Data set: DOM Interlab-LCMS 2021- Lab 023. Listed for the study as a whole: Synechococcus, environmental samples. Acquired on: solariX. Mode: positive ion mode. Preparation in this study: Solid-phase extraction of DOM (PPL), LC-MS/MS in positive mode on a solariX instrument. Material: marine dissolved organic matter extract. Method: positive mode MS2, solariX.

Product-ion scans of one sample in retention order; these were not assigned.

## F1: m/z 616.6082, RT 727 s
strong (>30%): 209.155 599.440 600.443
medium (5-30%): 159.118 175.134 176.970 177.128 179.144 199.815 205.124 205.825 233.176 257.140 291.218 308.235 349.261 367.272 407.303

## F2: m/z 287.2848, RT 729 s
strong (>30%): 159.118 177.128 209.155 223.134 239.166
medium (5-30%): 157.087 160.121 161.133 175.149 178.132 179.144 185.134 189.113 189.165 190.168 203.129 203.144 205.124 210.158 211.171 221.155 224.138 237.150 240.169 241.145 249.187 255.161
weak (<5%): 207.139

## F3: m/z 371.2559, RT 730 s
strong (>30%): 268.265
medium (5-30%): 239.166 269.268 302.235 321.172 325.203 360.240
weak (<5%): 281.176 293.177 325.167

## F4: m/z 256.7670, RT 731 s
strong (>30%): 161.133 179.144 207.139
medium (5-30%): 162.137 177.128 177.165 180.147 189.129 191.181 197.155 201.165 208.143 219.176 225.150 237.186 239.166 243.161
weak (<5%): 171.118

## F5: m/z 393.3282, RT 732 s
strong (>30%): 179.144 207.139 215.129 243.161 376.262
medium (5-30%): 161.133 187.098 191.181 201.113 216.132 219.176 237.186 317.177 331.156 331.193 343.156 343.192 345.172 359.187 361.167 361.203 363.182 375.183 375.219 377.198 377.265 379.214 391.175

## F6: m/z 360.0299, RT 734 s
strong (>30%): 279.161
medium (5-30%): 155.071 251.166 261.150 277.182 280.164 291.161 291.197 293.176 298.349 299.352 309.172 311.187 323.187 325.203 327.161 329.177 343.192
weak (<5%): 176.970 294.180 299.166

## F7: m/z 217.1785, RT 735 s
strong (>30%): 153.092 185.118 203.129
medium (5-30%): 157.123 176.970 204.132 212.202

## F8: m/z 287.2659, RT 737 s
strong (>30%): 205.124 223.134 239.166 241.145
medium (5-30%): 153.092 153.128 159.118 161.133 169.102 175.113 175.149 177.128 185.118 185.134 187.113 189.165 195.139 203.144 206.127 211.170 221.155 222.158 224.137 240.169 242.148 253.181 255.161
weak (<5%): 269.155

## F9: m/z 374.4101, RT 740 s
strong (>30%): 215.165 307.192
medium (5-30%): 183.139 214.127 225.150 237.148 247.171 261.186 271.192 275.166 277.145 289.182 291.161 293.177 308.196 325.166 325.203 327.161 327.182 329.271 333.172 339.219 340.222 341.177 351.219 359.188 362.292 363.183

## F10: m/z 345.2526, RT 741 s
strong (>30%): 261.150 277.218 293.177 295.192
medium (5-30%): 167.108 183.139 185.118 199.134 203.129 215.166 251.166 259.207 262.153 265.218 277.181 278.221 279.161 287.166 294.180 295.228 296.195 297.171 309.244 313.182 315.161 315.255 325.203 329.177

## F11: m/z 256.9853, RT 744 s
strong (>30%): 161.133 179.144 189.129 207.139 225.150 243.161
medium (5-30%): 149.133 159.118 162.137 165.092 167.144 171.118 173.155 177.128 180.147 193.124 195.139 197.155 205.124 214.127 223.134 226.182 241.145 244.164
weak (<5%): 176.970 181.123 187.113 208.143

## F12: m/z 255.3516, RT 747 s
strong (>30%): 159.118 167.144 177.128 195.139 205.124 223.134 241.145
medium (5-30%): 149.133 165.128 168.147 169.102 178.132 179.144 187.113 196.142 197.155 198.082 206.127 207.139 224.138 242.148
weak (<5%): 161.133 188.116 225.150 253.181

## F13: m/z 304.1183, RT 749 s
strong (>30%): 223.134 241.145 255.161
medium (5-30%): 159.118 167.144 173.134 174.137 191.144 192.148 205.124 224.138 224.174 242.148 253.181 256.164 291.197 302.286
weak (<5%): 179.108 187.113 195.139 238.153 287.166

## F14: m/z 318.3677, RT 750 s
strong (>30%): 223.171 237.150 269.176
medium (5-30%): 173.134 175.149 185.082 191.144 193.160 219.139 224.174 225.186 238.153 251.166 263.223 270.180 301.203

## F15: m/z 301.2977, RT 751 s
strong (>30%): 173.134 175.149 191.144 223.171 237.150 253.181
medium (5-30%): 153.092 174.137 176.153 189.113 189.165 192.148 193.160 194.163 201.129 203.181 209.155 219.139 224.174 225.186 235.171 238.153 251.166 254.185 255.161 269.176 271.156 299.352

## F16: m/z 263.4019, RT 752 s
strong (>30%): 151.097 191.144
medium (5-30%): 152.101 173.134 175.149 176.970 187.149 193.160 205.160 215.144 223.171 231.139 233.155
weak (<5%): 203.181 238.153

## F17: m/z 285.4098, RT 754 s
strong (>30%): 221.155 225.186 239.166 253.181 257.176
medium (5-30%): 159.118 175.149 176.970 189.165 191.181 193.160 203.144 205.123 217.196 223.134 233.155 235.171 254.185 271.192 277.182

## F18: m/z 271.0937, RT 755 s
strong (>30%): 214.113 221.155
medium (5-30%): 158.050 175.149 185.134 193.160 203.144 222.158 239.166 240.197 253.181 257.176
weak (<5%): 263.223

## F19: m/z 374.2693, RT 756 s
strong (>30%): 221.155 293.176
medium (5-30%): 193.160 203.144 214.113 222.158 239.166 270.176 294.180 307.192 325.203
weak (<5%): 241.145 305.213 359.187

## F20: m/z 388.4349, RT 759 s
strong (>30%): 261.186 307.192 321.208 339.219
medium (5-30%): 257.176 262.190 275.202 289.182 290.185 303.197 308.196 309.172 322.211 337.203 340.222 341.198 353.234 369.208 373.203
weak (<5%): 271.171 293.213 319.192 323.224 339.182 341.177 354.238 371.245

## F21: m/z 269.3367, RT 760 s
strong (>30%): 195.139
medium (5-30%): 193.160 196.143 237.150
weak (<5%): 175.149 199.134 221.155

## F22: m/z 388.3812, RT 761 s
strong (>30%): 196.143 269.176 321.208
medium (5-30%): 151.149 167.108 167.144 175.149 191.144 194.163 195.103 213.113 221.155 237.150 251.166 261.187 289.182 301.203 303.197 307.192 309.172 322.211 337.167 337.203 339.182 339.219 341.198 353.234 373.203

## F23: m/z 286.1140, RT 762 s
strong (>30%): 195.139 235.171 269.176
medium (5-30%): 175.149 189.165 193.123 193.160 195.103 196.143 221.155 225.186 236.174 237.150 253.181 254.185 254.213 267.197 270.180
weak (<5%): 175.017 191.144 207.176 217.160

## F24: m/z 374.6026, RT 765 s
strong (>30%): 187.134 255.124 275.166 277.218 307.192 309.244
medium (5-30%): 155.108 173.118 188.137 195.139 203.129 223.098 227.166 253.181 276.169 291.234 293.177 305.213 308.196 309.208 323.260 325.203 337.203 339.219 343.214 351.219 353.198 371.245

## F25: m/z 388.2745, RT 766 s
strong (>30%): 307.192 321.208
medium (5-30%): 176.970 193.123 223.098 227.165 277.218 287.166 289.182 290.185 308.196 309.171 319.192 322.211 325.203 337.203 339.182 339.219 340.221 341.177 341.198 341.326 351.218 353.234 357.229 359.187 371.245 375.259

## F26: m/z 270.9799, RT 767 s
strong (>30%): 175.149 181.160 193.160 221.155 239.166 257.176
medium (5-30%): 159.118 161.133 163.149 173.134 176.153 181.087 185.134 191.144 194.163 195.139 201.129 203.144 207.139 209.155 211.171 213.113 219.139 222.158 237.150 240.169 255.161 258.180

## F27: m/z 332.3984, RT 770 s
strong (>30%): 205.160 237.186 283.192
medium (5-30%): 166.123 187.149 189.165 206.163 207.176 238.190 239.202 251.166 265.181 269.176 284.195 315.219 318.229 324.188

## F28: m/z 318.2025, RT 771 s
strong (>30%): 237.150 255.161 269.176
medium (5-30%): 188.153 206.163 238.153 251.166 256.164 267.197 270.180 283.192
weak (<5%): 207.176 238.190

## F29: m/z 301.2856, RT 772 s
strong (>30%): 237.150 255.161 267.197 269.176 283.192
medium (5-30%): 159.118 173.134 176.970 181.160 189.129 201.129 207.176 209.155 215.181 217.196 219.139 223.171 235.171 238.153 243.139 249.186 251.202 253.181 256.164 268.200 271.192 299.221 299.352

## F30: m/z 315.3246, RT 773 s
strong (>30%): 187.149 189.165 205.160 237.186 251.166 267.197
medium (5-30%): 167.108 188.153 190.168 197.134 203.129 206.163 207.176 215.144 217.196 219.139 223.171 233.155 237.150 238.190 239.202 249.186 252.169 255.161 265.181 268.200 269.176 283.192

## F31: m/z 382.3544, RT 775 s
strong (>30%): 173.155 365.292
medium (5-30%): 174.158 175.134 231.197 253.181 267.197 303.197 315.219 323.187 327.219 333.169 333.208 333.248 335.188 343.250 347.188 348.240 349.203 353.198 355.250 358.261 359.188 366.295 367.214 369.266 372.277 377.198

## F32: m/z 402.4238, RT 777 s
strong (>30%): 321.208 335.224 353.234
medium (5-30%): 185.082 227.129 237.186 241.145 269.176 275.202 276.205 303.197 304.201 305.213 322.211 323.187 336.227 337.239 354.238 355.214 367.250 368.253 385.260 387.219
weak (<5%): 285.187 307.229 317.213 365.271 369.208

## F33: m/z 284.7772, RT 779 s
strong (>30%): 205.160 233.155 235.171 251.166 283.192
medium (5-30%): 149.097 157.050 163.149 173.134 181.087 181.160 187.149 189.165 191.144 195.103 206.163 207.139 207.176 209.155 215.144 217.160 223.171 234.158 236.174 247.171 253.181 265.181 269.176

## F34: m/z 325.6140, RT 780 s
strong (>30%): 237.114
medium (5-30%): 209.118 238.117 269.140 293.177 315.219
weak (<5%): 294.180

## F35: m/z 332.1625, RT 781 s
strong (>30%): 251.166 269.176 283.192
medium (5-30%): 209.118 238.117 252.169 270.180 284.195 293.177 315.219 327.080 328.083
weak (<5%): 249.186 281.213

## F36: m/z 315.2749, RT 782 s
strong (>30%): 249.186 251.166 267.197 269.176 283.192 293.177
medium (5-30%): 181.160 187.113 187.149 209.118 223.171 233.155 238.117 239.202 250.190 252.169 268.200 270.180 277.218 281.213
weak (<5%): 197.134 205.160 215.144 265.181 282.216 313.143

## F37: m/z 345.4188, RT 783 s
strong (>30%): 251.166 251.202 269.176 277.218 281.176 283.192 297.208 299.187
medium (5-30%): 155.108 171.139 173.118 183.139 185.118 203.129 209.119 225.114 249.186 265.181 267.161 270.180 279.197 279.234 284.196 291.233 295.229 309.244 317.198 343.190

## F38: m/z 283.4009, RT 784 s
strong (>30%): 157.050 163.149 173.134 181.087 187.149 189.165 191.144 205.160 207.139 209.155 233.155 235.171 251.166
medium (5-30%): 161.133 165.165 177.092 179.144 206.163 207.176 215.144 223.171 234.158 247.171 249.186 253.181 265.181 267.197 269.176

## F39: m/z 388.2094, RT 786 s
strong (>30%): 201.205 321.208
medium (5-30%): 203.144 245.176 249.187 289.182 307.192 319.229 322.211 337.239 339.219 353.234 357.230
weak (<5%): 321.244 341.176 351.255 371.224

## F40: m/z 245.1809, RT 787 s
strong (>30%): 153.128 201.206 231.160
medium (5-30%): 163.113 175.149 181.123 213.150 232.164
weak (<5%): 164.116 185.155

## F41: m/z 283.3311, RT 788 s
strong (>30%): 189.165 207.176 231.161 235.171 253.181 271.192
medium (5-30%): 151.113 161.133 163.113 165.165 173.134 175.149 187.149 195.176 199.149 203.144 205.160 217.160 223.171 225.186 233.155 236.174 249.150 249.186 251.166 254.213 269.176 272.195

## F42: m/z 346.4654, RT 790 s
strong (>30%): 219.176 251.202
medium (5-30%): 201.165 203.181 220.179 221.191 252.205 253.218 265.181 279.197 297.208 298.211 329.234 337.201
weak (<5%): 283.192

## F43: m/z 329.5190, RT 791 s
strong (>30%): 251.166 269.176 283.192
medium (5-30%): 201.165 219.176 251.202
weak (<5%): 281.213

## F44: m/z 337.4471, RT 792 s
strong (>30%): 283.192
medium (5-30%): 219.176 281.213 335.221
weak (<5%): 331.190

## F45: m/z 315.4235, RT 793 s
strong (>30%): 251.166 269.176 313.237
medium (5-30%): 169.106 195.176 221.191 223.171 229.127 233.155 235.171 249.186 252.169 267.197 270.180 281.213 285.208 297.208
weak (<5%): 173.133 215.144 219.176 265.181 279.233 283.192

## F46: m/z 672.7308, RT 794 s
strong (>30%): 331.286 337.201
medium (5-30%): 176.970 229.127 235.171 252.169 281.213 283.192 285.208 313.275 332.290

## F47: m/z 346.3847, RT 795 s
strong (>30%): 251.202 265.181 297.208
medium (5-30%): 189.113 201.165 203.129 203.181 219.176 221.191 229.145 247.171 249.223 252.205 253.218 266.185 279.197 283.192 295.229 298.211 329.234 339.219 344.282
weak (<5%): 231.161 245.176 277.218 297.150 299.187 343.250

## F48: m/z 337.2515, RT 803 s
strong (>30%): 313.237 335.221
medium (5-30%): 153.092 195.139 203.129 227.181 229.160 241.197 245.191 257.155 261.186 263.202 269.192 273.186 275.166 287.166 287.202 288.206 289.182 301.218 303.197 304.193 305.213 307.192 313.232 319.229 321.244 335.185

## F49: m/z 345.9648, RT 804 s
strong (>30%): 265.181 283.192 297.208
medium (5-30%): 153.128 185.155 247.171 263.202 266.185 277.218 281.176 284.195 295.192 295.228 298.211
weak (<5%): 237.186 301.218

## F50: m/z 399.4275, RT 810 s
strong (>30%): 199.074 299.164
medium (5-30%): 300.167

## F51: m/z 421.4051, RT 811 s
strong (>30%): 199.074 300.167 399.253
medium (5-30%): 155.138 200.078 321.146 400.257
weak (<5%): 301.168
